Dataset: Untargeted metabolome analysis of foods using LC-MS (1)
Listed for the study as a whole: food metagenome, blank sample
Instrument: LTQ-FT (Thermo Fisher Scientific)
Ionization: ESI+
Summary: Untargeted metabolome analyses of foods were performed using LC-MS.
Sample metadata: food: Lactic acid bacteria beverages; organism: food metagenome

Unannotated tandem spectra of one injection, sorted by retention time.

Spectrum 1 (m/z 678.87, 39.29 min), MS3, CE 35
mz,intensity
618.8244,100
608.9514,95
263.1814,15
625.2639,11
612.7713,10
666.7974,8
619.9946,8
656.5871,6
609.8724,5
553.8033,5
635.0085,3
660.9216,3
563.7607,3
667.5488,3
488.2729,2
430.7820,2
591.4361,2
624.1479,2
650.8425,2
561.6983,2

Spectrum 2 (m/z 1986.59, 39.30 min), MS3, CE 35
mz,intensity
1918.2205,100
1957.7820,50
1956.8572,48
1865.3740,35
1974.7422,31
1963.0828,26
1944.6719,24
1973.4055,22
1939.5681,21
1979.8860,18
1958.7493,18
1977.4358,12
1982.2676,12
1966.7256,11
1881.1284,10
1866.9583,9
1961.6028,8
1959.7092,8
1898.6992,7
1846.7546,7
1894.0945,7
1874.1926,7

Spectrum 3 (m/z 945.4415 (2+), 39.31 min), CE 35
mz,intensity
1172.5952,100
1173.6390,46
751.4030,18
718.3630,14
1285.5822,13
700.3578,11
1139.5872,10
719.5338,8
605.4169,8
1527.7040,8
961.4951,6
534.3146,6
1487.7362,6
1412.7382,6
929.4858,6
1154.5721,6
1286.7178,5
928.1896,5
1862.5240,5
690.3404,5
363.2303,5
569.2137,5

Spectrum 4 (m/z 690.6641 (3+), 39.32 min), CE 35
mz,intensity
678.9609,100
1969.1741,16
583.0291,13
608.9707,12
1946.0958,11
618.9628,11
1940.9207,10
1964.8947,10
1942.7325,10
1959.4764,8
673.0710,8
624.8038,6
1998.3324,5
1999.3352,5
1944.3429,5
648.4751,5
873.6508,4
895.5044,4
1870.0321,4
1991.6891,3
1981.4637,3
630.8870,3

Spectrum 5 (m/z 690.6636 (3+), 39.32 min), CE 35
mz,intensity
678.8914,100
608.8132,27
1972.2787,19
1942.1244,18
1999.4154,17
582.8410,16
618.8979,15
1756.0012,14
1995.4230,14
1955.4426,14
1870.2760,12
624.8578,10
1993.7987,10
1982.6412,10
796.5878,9
1988.9467,8
1985.9257,7
672.8741,7
1891.3461,5
873.6115,4
1923.1062,4
1972.9532,4

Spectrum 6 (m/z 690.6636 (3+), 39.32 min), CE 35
mz,intensity
679.0362,100
1986.6913,28
609.0608,18
582.9725,18
1964.7501,13
618.9863,11
1980.8196,11
625.0150,9
673.1636,7
1952.1862,7
1977.2379,4
796.6729,4
886.6946,3
1978.0426,3
648.6512,3
631.0814,3
873.6558,3
1988.0281,3
1999.4529,3
1961.3392,2
864.5308,2
662.9617,2

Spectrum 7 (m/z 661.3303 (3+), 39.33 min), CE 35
mz,intensity
821.7313,100
870.2700,18
1979.5779,18
748.1485,13
341.2123,12
1971.5310,10
1975.2498,9
1905.8016,7
1984.0529,6
1947.9972,6
1951.6210,5
1962.4934,4
1912.4579,4
613.0474,3
1964.5375,3
918.7427,3
485.5582,3
580.6505,3
1976.5133,2
1977.4315,2
807.5101,2

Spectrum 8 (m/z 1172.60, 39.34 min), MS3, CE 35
mz,intensity
961.5150,100
1154.5405,83
810.4038,75
1044.4656,28
599.4669,24
1155.5793,22
943.5710,22
792.4788,19
751.3019,14
713.3458,13
833.4091,12
814.5590,12
694.2819,12
422.3337,11
1026.5345,11
991.4652,11
1057.6572,10
478.6022,9
875.8441,9
1119.6256,9
897.7303,9
635.2556,8

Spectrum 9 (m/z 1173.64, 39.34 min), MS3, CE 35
mz,intensity
1155.6213,100
810.5200,49
962.6953,40
961.7701,30
1154.7639,29
897.6150,26
668.5821,22
435.4912,22
751.5176,18
990.3115,15
566.0428,11
631.3684,11
642.4671,10
520.3355,8
943.6122,7
696.6450,7
389.0767,7
650.3966,6
553.2517,6
355.1948,6
1093.1919,6
895.9849,4

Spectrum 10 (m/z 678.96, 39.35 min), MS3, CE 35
mz,intensity
608.9234,100
618.9307,52
619.6161,22
624.6022,16
612.9969,13
657.4197,8
660.6942,7
661.2974,6
263.0640,6
617.8717,6
631.1874,5
663.1177,4
654.9726,4
609.7365,3
620.9872,3
645.4059,3
563.7790,3
667.2056,2
606.7098,2

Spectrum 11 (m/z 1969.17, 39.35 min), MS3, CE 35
mz,intensity
1933.8523,100
1947.0505,37
1958.2830,24
1964.5474,24
1884.4202,23
1939.4482,17
1959.7585,13
1841.0496,10
1928.7073,10
1927.1887,8
1817.4949,7
1846.6743,6
1943.7991,6
1911.7297,5
1944.7886,5
1948.9971,4
1902.2766,3
1897.0925,3
1956.1182,3
1732.9963,3
1950.7185,3
1899.0781,3

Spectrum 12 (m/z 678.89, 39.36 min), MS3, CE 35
mz,intensity
608.8398,100
618.8544,84
612.4561,14
263.1765,12
623.7734,10
666.7800,10
624.7435,7
439.8796,7
424.8187,4
557.6463,4
609.9786,4
619.9694,4
611.1940,3
602.8083,3
638.7433,3
627.9873,3
489.2917,2
661.4622,2

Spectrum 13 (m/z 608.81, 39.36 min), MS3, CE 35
mz,intensity
538.6500,100
553.8030,88
263.0930,66
537.4728,52
295.4575,45
459.2653,38
548.2071,31

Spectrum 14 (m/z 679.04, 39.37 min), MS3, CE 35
mz,intensity
609.0102,100
619.1707,97
263.1143,15
569.8329,8
612.9852,7
440.1916,7
585.3919,5
624.6734,5
620.2728,5
610.3000,5
645.7322,4
657.5963,4
488.7932,4
613.9814,4
554.0361,3
584.5458,3
667.0839,3
625.6699,3
603.2099,2

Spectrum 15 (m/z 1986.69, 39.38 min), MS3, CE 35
mz,intensity
1977.2932,100
1908.4136,35
1954.1230,32
1942.8196,26
1976.4397,20
1971.5066,17
1968.1714,14
1946.0515,13
1933.7271,11
1902.3425,11
1940.5984,11
1954.8584,10
1893.6655,7
1932.2166,5
1963.5886,5
1962.0540,5
1983.5220,5
1935.5002,5
1872.8882,4
1891.2632,4
1979.8242,4
1961.1077,4

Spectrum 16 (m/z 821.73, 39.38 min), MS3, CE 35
mz,intensity
716.5685,100
807.8186,76
812.8234,68
799.0340,43
708.0257,22
804.6840,19
765.2698,15
750.6145,14
702.2114,14
363.2486,14
773.4550,13
799.8609,13
675.4045,13
756.2527,12
783.9832,12
757.6099,11
644.1428,10
747.1425,10
748.1960,10
695.3685,9
652.4902,9
766.4664,9

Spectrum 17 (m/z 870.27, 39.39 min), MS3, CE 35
mz,intensity
856.6021,100
764.9789,77
736.5711,75
645.3331,68
813.5217,66
862.7322,64
758.1221,56
728.6441,54
751.1760,50
812.5141,46
840.0361,45
861.7152,43
847.5338,43
777.8456,41
571.3516,37
832.6480,35
860.7045,28
641.7072,24
380.6288,24
573.3193,22
765.6182,21
838.7535,18

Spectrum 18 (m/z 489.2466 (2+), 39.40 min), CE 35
mz,intensity
812.4805,100
406.7369,94
741.4764,91
480.2691,31
613.4418,23
714.4677,17
371.1959,17
237.0955,16
165.9479,13
365.2036,10
813.5771,8
263.2217,8
575.4290,7
403.3055,7
397.9874,6
715.5999,6
742.3945,5
751.4738,4
466.1994,4
471.3693,3
472.0667,3
392.5766,3

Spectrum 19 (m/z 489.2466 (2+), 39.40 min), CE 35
mz,intensity
406.8989,100
812.4673,70
741.4733,66
480.3932,34
613.4236,23
813.4817,23
742.5483,18
237.1468,16
371.3290,12
714.3914,10
166.0356,9
365.2565,9
575.3567,8
403.3304,7
614.3912,5
263.1388,5
471.5723,4
715.5632,4
472.2623,3
751.4056,2
238.1377,2

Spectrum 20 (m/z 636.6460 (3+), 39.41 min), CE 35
mz,intensity
624.9829,100
619.0043,32
608.9878,24
796.7693,16
583.0054,15
805.7639,9
781.7128,8
814.6828,7
626.1147,4
263.1167,4
742.8323,2
1860.7582,2
823.5247,2

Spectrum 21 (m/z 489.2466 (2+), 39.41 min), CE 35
mz,intensity
407.0213,100
812.5010,51
741.4678,45
813.5226,42
480.5715,40
742.4554,39
237.0989,15
613.4015,13
814.6309,11
743.5274,10
371.4261,10
166.0962,10
407.8555,9
481.3292,8
365.2202,7
614.4348,6
403.2805,6
715.4691,6
472.1367,4
575.3380,4
238.1166,3
576.2402,3

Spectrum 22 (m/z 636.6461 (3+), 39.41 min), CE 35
mz,intensity
624.9033,100
618.8758,34
608.8958,24
796.7111,20
582.8992,10
814.7308,9
781.6840,8
805.6529,6
625.8621,6
619.7891,4
742.5213,4
263.2355,4
1882.4403,3
1821.7815,3
1869.8065,3
626.8466,2
439.8829,2
627.6494,2
976.5101,2

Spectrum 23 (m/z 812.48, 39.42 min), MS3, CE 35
mz,intensity
784.5053,100
741.6246,5
795.4933,5
741.0017,4
767.4653,4
724.4374,3

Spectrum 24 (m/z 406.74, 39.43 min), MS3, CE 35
mz,intensity
392.7881,100
398.1393,83
350.2535,37
368.8517,21
332.2525,21
359.7830,20
371.2702,20
341.4041,18
342.5737,10
384.2115,8
318.4224,7
323.6798,6
351.3502,5
283.7654,5
303.1756,4
389.2802,4
327.7067,3
393.9998,3
328.6155,3
286.1811,3
386.2502,2
225.9698,2

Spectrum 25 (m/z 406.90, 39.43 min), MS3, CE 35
mz,intensity
398.1317,100
392.7924,91
350.3332,50
369.0262,39
341.3850,20
371.1727,20
393.4685,20
384.9119,19
351.4377,13
384.1620,12
343.0969,12
332.4971,11
359.6355,7
398.9832,6
306.9924,5
318.1414,5
250.8437,5
246.9321,4
324.0853,4
335.8378,4
361.0465,4
283.7660,4

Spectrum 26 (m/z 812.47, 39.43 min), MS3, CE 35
mz,intensity
784.5139,100
741.4832,7
785.5255,4
795.5467,3
767.3990,3
725.5803,2
724.4848,2

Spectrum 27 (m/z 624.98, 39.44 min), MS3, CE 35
mz,intensity
608.8538,100
263.1423,16
612.9249,15
439.6989,11
603.3831,10
570.2252,7
489.1304,5
610.3013,5
563.9047,5
602.7809,4
424.9856,3
411.3223,3
537.4402,3
577.4951,3
521.4097,2
614.0400,2
383.7126,2

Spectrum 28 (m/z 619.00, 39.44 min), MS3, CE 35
mz,intensity
263.1602,100
563.8065,92
564.4504,52
439.7930,44
554.3455,43
603.5718,35
557.5929,29
431.8124,20
264.0641,16
610.0809,15
217.3190,14
402.4097,14
309.2415,13
600.2722,11
488.9791,10
367.2078,9
474.3922,9
374.0263,8
393.2016,7
440.3999,6
594.6974,5
351.2729,4

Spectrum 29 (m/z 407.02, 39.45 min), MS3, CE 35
mz,intensity
392.9615,100
350.4447,34
398.0462,34
398.8033,14
341.5385,14
368.8321,10
384.0204,10
332.1887,9
342.3518,9
371.5737,8
369.4429,7
332.8282,7
351.4143,6
359.7846,5
307.1337,3
343.4198,3
200.2462,3
384.8307,3
323.7759,2
307.8044,2

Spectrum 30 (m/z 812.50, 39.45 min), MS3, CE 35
mz,intensity
784.4789,100
785.4599,13
741.5885,12
613.3908,3
794.6613,3
768.6121,3
699.2040,3
742.4086,2

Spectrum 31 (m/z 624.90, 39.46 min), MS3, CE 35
mz,intensity
608.8008,100
263.1253,17
612.8002,15
563.7549,6
488.8275,6
554.0129,5
448.9752,3
577.4381,3
440.0557,3
603.4396,3
602.6064,2
569.9348,2

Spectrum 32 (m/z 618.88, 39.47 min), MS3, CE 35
mz,intensity
563.8719,100
263.0875,26
489.5297,13
488.7873,12
531.4991,10
554.2597,9
426.1848,9
431.1050,7
439.7181,6
608.5883,5
609.6435,4
503.2927,2
602.6018,2

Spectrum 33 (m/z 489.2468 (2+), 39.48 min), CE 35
mz,intensity
812.4921,100
406.7198,99
741.4621,92
480.2646,33
613.3965,28
237.1223,20
371.2494,16
166.0737,14
714.4873,11
365.2624,11
403.3175,10
575.4571,10
263.1538,5
466.4516,5
471.3013,4
398.1711,4
813.5926,4
715.3720,4
751.4885,3
392.8118,3
472.2153,3
742.4755,3

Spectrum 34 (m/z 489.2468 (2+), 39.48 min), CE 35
mz,intensity
406.8735,100
812.4827,70
741.4780,68
480.4538,34
813.5714,24
742.4503,19
613.4500,19
237.1585,16
371.2983,14
166.0200,10
365.2613,9
403.2384,8
575.4039,7
614.3987,5
714.5325,4
471.5796,4
715.5535,3
263.1624,3
366.3384,3

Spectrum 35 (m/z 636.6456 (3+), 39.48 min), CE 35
mz,intensity
624.9565,100
618.9758,42
609.0766,30
796.7583,14
582.9717,11
805.6963,8
781.6768,7
814.7277,6
823.6823,5
263.1485,3
742.5667,2

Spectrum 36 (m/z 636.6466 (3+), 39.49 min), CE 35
mz,intensity
625.0533,100
618.8615,36
608.8954,31
805.7547,12
582.8335,9
796.4703,7
781.6094,7
624.4514,5
797.0718,4
814.4831,4
1896.5177,3
263.3213,3
707.3564,3
823.9376,3
815.1119,2
626.6848,2

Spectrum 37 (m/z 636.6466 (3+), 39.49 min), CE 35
mz,intensity
625.0657,100
619.0268,37
609.1817,26
796.7789,12
583.0131,11
805.7319,8
781.6853,4
815.3431,4
814.5021,3
263.2168,3
797.5546,3
627.9620,3
823.6942,3
620.0334,2

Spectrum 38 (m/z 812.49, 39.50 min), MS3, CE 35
mz,intensity
784.4852,100
741.5934,8
795.6255,3

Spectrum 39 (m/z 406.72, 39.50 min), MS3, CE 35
mz,intensity
392.8329,100
397.9845,62
341.2354,36
350.3409,21
384.1837,11
332.2205,10
368.8090,10
328.8035,8
286.2524,8
371.1545,7
323.7640,7
303.1866,6
318.5049,5
359.5508,4
342.8084,4
307.1028,4
268.8297,3
293.0245,3
382.7072,3
358.2982,2

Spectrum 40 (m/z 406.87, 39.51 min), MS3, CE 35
mz,intensity
398.1404,100
392.7345,92
368.9767,39
350.2639,38
393.4153,32
371.2927,28
384.0395,20
341.1238,13
332.1558,9
342.2303,9
332.8403,8
398.9241,7
359.5365,7
284.2300,5
360.3513,4
318.3171,4
351.3686,3
339.1735,3
307.7928,3
375.2554,3
358.2514,3
292.9760,2

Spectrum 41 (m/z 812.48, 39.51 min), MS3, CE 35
mz,intensity
784.6097,100
741.4168,14
795.4286,5
768.5884,3
767.5764,3
794.5054,2

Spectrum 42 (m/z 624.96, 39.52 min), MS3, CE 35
mz,intensity
608.9112,100
612.9464,21
263.1075,20
609.7242,12
602.9312,10
489.1381,10
564.0306,8
440.6052,6
439.5651,6
366.8350,4
554.6450,4
553.5762,4
576.5215,4
552.3611,4
537.6550,3
569.7679,3
454.9263,3
431.4301,3
521.7042,3
614.9814,3
610.4769,2
392.3172,2

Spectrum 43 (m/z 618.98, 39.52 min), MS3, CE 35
mz,intensity
594.4411,100
263.1386,90
264.2168,69
610.0500,57
440.4096,44
366.5271,42
565.9835,22
489.8963,17
547.3320,16

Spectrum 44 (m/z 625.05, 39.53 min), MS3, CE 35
mz,intensity
608.9262,100
263.1877,32
610.1597,14
439.9250,12
602.8445,12
425.8055,8
612.7882,7
357.2300,7
563.9672,6
489.2975,6
611.0887,6
553.8685,5
392.4083,4
245.1978,3
401.8286,3
574.2368,3
525.0671,2

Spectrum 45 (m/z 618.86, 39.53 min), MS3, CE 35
mz,intensity
489.2759,100
564.0330,63
263.1472,54
521.1665,52
531.3135,44
417.1069,43
537.5056,25
608.9349,24
322.6973,12
401.9588,10
585.4941,9

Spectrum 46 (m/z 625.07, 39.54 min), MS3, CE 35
mz,intensity
608.8381,100
263.2112,24
612.9504,21
609.6099,19
563.8970,13
569.7863,9
440.1274,9
554.1363,8
603.6862,7
264.2402,6
602.7306,5
489.0396,4
611.6956,4
392.0275,3
610.8360,3
440.7324,2
557.5538,2

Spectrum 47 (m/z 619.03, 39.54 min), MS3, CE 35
mz,intensity
563.8499,100
263.1045,52
488.7952,49
553.1730,24
440.6917,21
426.1042,16
366.4921,12
595.4466,12
601.2717,12
555.0237,11
602.7675,9
264.2802,9
525.3801,8
503.4962,6
348.1162,6
527.4046,3
374.3010,3
552.3024,2

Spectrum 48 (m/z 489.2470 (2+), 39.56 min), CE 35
mz,intensity
406.8185,100
741.4724,93
812.4844,90
480.3427,36
613.4606,25
237.1414,14
813.5198,14
371.1611,13
165.9922,11
365.2328,11
742.4868,10
714.6074,8
466.3750,7
471.5741,5
403.2325,5
398.2364,5
628.2161,5
575.3852,4
392.9006,4
751.4615,4
369.0765,3
536.3879,2

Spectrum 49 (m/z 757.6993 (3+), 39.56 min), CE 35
mz,intensity
966.6721,100
966.0398,67
1983.9203,19
1014.8960,18
341.2825,14
622.0435,13
1958.5555,11
1927.8175,9
893.1191,9
1950.8693,9
1956.5944,8
892.3992,8
1923.6892,8
1994.6464,7
1015.6433,7
1970.5406,7
1866.8870,4
957.4731,4
708.9753,3
1029.5465,3
1974.4203,3
1960.7413,3

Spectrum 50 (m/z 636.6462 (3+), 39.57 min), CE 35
mz,intensity
624.9637,100
618.8639,33
609.3936,24
1902.5873,24
796.7595,14
627.4072,12
583.0840,11
619.6033,8
594.6312,6
1900.8684,6
608.5913,5
781.7476,4
1857.8542,4
814.8506,3
805.5584,3
742.6397,3
263.1768,3
1874.7457,3
625.9911,3
782.4101,3
622.3233,3
824.1052,2

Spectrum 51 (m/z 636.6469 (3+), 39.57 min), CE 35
mz,intensity
624.8887,100
618.9280,38
608.9073,37
1893.3304,30
627.1005,24
609.5633,15
796.4688,13
582.7591,12
781.8985,12
805.6688,11
618.0864,10
814.6261,10
797.0853,9
594.1783,6
594.9130,5
1909.8871,5
1901.2839,5
1810.9833,4
625.9796,4
742.5891,4
570.0469,3
714.9399,3

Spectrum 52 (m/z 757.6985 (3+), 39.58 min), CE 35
mz,intensity
966.2114,100
1014.8531,14
1964.4835,13
1876.8318,12
1984.8523,11
1934.1741,10
892.6920,10
341.2370,9
1961.2424,7
1993.2567,6
1975.6674,6
621.7471,6
1969.4471,5
1954.8630,4
1945.3951,4
1966.7531,4
1997.7146,3
1999.0101,3
1908.6202,3
622.5218,3
1029.5992,3
1978.0094,3

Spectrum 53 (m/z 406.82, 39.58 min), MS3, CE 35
mz,intensity
392.8877,100
350.2255,60
398.0967,60
342.8801,37
341.6306,27
368.9120,24
332.2573,21
318.2100,14
384.1869,13
250.4376,12
275.8791,9
371.3882,7
219.2915,6
384.9427,5
254.1277,5
328.9045,4
316.1874,4
272.4011,3
393.5974,3
262.6857,2
400.1405,2

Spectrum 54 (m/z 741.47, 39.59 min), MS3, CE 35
mz,intensity
713.5872,100
724.4023,17
665.7786,9
725.4422,7
630.7457,7
696.5293,7
613.1870,6
585.3221,5
699.6799,5
723.5225,4
582.7225,4
271.8813,3
611.9258,3
613.8725,3
357.3080,2
550.4272,2
706.3937,2

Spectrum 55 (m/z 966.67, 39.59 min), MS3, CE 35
mz,intensity
934.2768,100
925.4349,33
860.9363,18
935.3069,18
861.7380,14
829.5114,13
957.0325,11
948.7813,11
943.2945,9
926.3779,9
910.8992,7
917.3356,7
892.9924,6
952.3618,6
920.4714,6
797.8042,5
884.2294,5
944.0205,5
957.6687,4
911.5756,4
927.3521,4
893.6325,3

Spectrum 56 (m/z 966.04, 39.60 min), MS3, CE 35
mz,intensity
934.2636,100
925.6044,31
943.5695,31
948.3796,22
861.2358,19
957.0598,13
952.2938,13
910.6946,9
829.2009,8
900.3348,6
852.8160,6
643.5138,5
912.0173,5
944.5086,5
892.3989,5
949.1523,4
935.2819,4
855.5854,4
573.2861,4
805.4565,3
321.2163,3
847.3780,3

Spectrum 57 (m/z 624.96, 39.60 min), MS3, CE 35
mz,intensity
608.9171,100
263.1598,16
563.9632,16
569.9829,11
440.0007,9
609.7481,9
602.8696,7
612.7617,5
522.1465,3
489.3676,3
594.1726,2
356.3996,2
393.4468,2
392.6255,2
554.0692,2

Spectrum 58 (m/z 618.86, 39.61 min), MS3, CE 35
mz,intensity
594.6616,100
263.1733,81
609.4002,79
598.1059,54
425.9807,50
564.0783,48
424.1061,37
610.0507,34

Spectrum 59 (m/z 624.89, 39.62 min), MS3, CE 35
mz,intensity
608.8950,100
440.2045,22
618.3939,15
553.1436,10
263.2748,10
616.8313,8
564.2827,5
543.0563,5
416.7001,5
612.7538,4
374.5137,4

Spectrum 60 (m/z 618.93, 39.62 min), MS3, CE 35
mz,intensity
609.4339,100
439.7874,64
488.8727,53
554.3942,43
603.3121,40
595.0939,33
431.5546,29
564.4905,20
514.1777,18
569.5138,14
601.1529,12
557.3926,10
160.8106,10
263.1252,8
611.7060,8
563.8377,6
201.5941,4

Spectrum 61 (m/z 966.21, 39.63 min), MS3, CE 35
mz,intensity
934.0810,100
934.6869,98
861.2045,69
925.7773,34
948.6560,26
924.9654,19
917.6545,18
943.5906,16
883.6430,16
952.7034,16
853.9031,13
957.5627,13
920.0631,12
893.1601,10
805.5552,10
852.0953,10
951.8970,10
877.6988,9
902.7081,7
911.9157,7
826.9685,7
682.4163,7

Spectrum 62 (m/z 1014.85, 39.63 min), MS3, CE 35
mz,intensity
982.9508,100
974.0648,50
932.3165,26
1000.7513,26
831.5798,23
1005.6067,22
964.8883,19
1006.2543,18
990.9631,17
584.5770,15
845.5271,14
941.6127,12
507.5556,11
968.8416,10
993.2300,10
950.6567,10
889.7616,9
274.9385,9
900.5739,9
786.8242,9
662.2054,7
607.4113,7

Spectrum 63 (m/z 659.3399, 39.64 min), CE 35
mz,intensity
489.2812,100
245.1884,22
415.1967,14
387.2376,4
512.2454,3
